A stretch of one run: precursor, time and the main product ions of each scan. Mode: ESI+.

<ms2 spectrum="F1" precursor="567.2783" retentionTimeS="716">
<peak_mz>123.0385 137.0541 163.0686 165.0861 177.0885 179.0707 179.1036 181.0813 193.0842 195.0962 207.0998 209.0782 221.1136 235.1313 237.1133 251.0877 251.1259 253.1037 265.1418 267.1203 269.1353 281.0994 281.1383 281.2919 282.2801 283.2854 293.1348 299.3051 307.1513 309.1346 309.3249 310.3131 311.3149 323.1490 327.3398 329.1563</peak_mz>
<intensity>34.4 10.3 8.2 7.8 8.0 8.2 8.2 21.5 23.4 10.1 12.4 13.2 17.2 8.7 10.3 8.9 17.7 8.4 8.6 20.3 8.3 8.6 9.1 15.6 100.0 10.9 8.7 21.2 14.4 11.0 14.6 98.4 25.5 16.9 11.2 8.9</intensity>
</ms2>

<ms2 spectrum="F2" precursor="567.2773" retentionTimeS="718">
<peak_mz>123.0397 137.0552 177.0863 181.0812 191.0679 193.0810 195.0983 207.1006 209.0773 221.1157 223.0961 237.1069 251.1248 253.1075 255.1207 265.1062 267.1191 277.1039 279.1216 281.2958 282.2794 283.2819 299.3062 305.1378 307.1545 309.1247 309.3247 310.3116 311.1453 311.3145 313.1571 323.1497 325.1625 327.3350 328.3411 339.1435</peak_mz>
<intensity>19.3 9.8 9.1 12.6 4.0 5.8 7.4 4.9 11.2 5.3 4.1 7.1 6.4 7.6 4.4 5.7 8.4 6.4 7.6 14.7 100.0 17.9 24.3 4.1 5.9 5.4 13.3 89.0 4.1 17.2 5.0 8.4 8.3 13.3 5.3 6.5</intensity>
</ms2>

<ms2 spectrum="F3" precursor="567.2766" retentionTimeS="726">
<peak_mz>121.0578 123.0387 125.0194 137.0540 179.0668 179.1027 183.0626 193.0827 195.0977 197.0766 209.0794 211.0912 221.1138 237.1096 249.1113 249.1421 251.1252 253.1423 265.1072 267.1224 277.1776 279.1237 279.1574 281.2921 282.2786 283.2806 295.1165 299.3092 307.1512 309.1318 309.3304 310.3124 311.3169 323.1488 325.1623 327.3389</peak_mz>
<intensity>11.3 27.7 7.9 9.6 13.2 8.2 11.3 13.3 12.2 12.9 29.2 14.7 10.6 14.6 10.0 11.9 12.5 10.4 9.1 8.9 9.4 9.6 8.6 9.4 100.0 15.2 10.6 22.8 14.0 13.6 12.1 91.7 30.8 12.5 11.9 10.6</intensity>
</ms2>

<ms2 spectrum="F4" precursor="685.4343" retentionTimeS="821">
<peak_mz>121.0597 123.0391 137.0544 177.0887 179.0667 179.1045 181.0807 183.0619 193.0820 195.0962 197.0768 209.0754 211.0992 221.0764 223.0966 235.1294 237.1103 251.1242 253.1160 255.1158 267.1226 269.1355 295.1539 307.1521 325.1632 327.1434 329.1583 339.1435 367.1850 369.1848 379.1751 381.1936 385.1815 439.1957 683.5922 685.4376</peak_mz>
<intensity>5.3 9.4 8.3 4.5 5.7 3.0 11.2 3.8 7.1 4.4 5.2 5.0 2.6 2.4 3.7 3.1 7.1 5.1 3.0 3.7 4.0 3.9 2.6 2.6 3.4 2.4 4.0 3.3 3.0 2.7 2.5 7.1 4.4 2.8 7.7 100.0</intensity>
</ms2>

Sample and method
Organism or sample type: Homo sapiens
Instrument: maXis
Clinical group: cystic fibrosis
Extract: ethyl acetate and methanol
Method: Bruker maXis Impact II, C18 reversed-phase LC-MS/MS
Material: sputum
Study: Longitudinal CF Sputum Samples
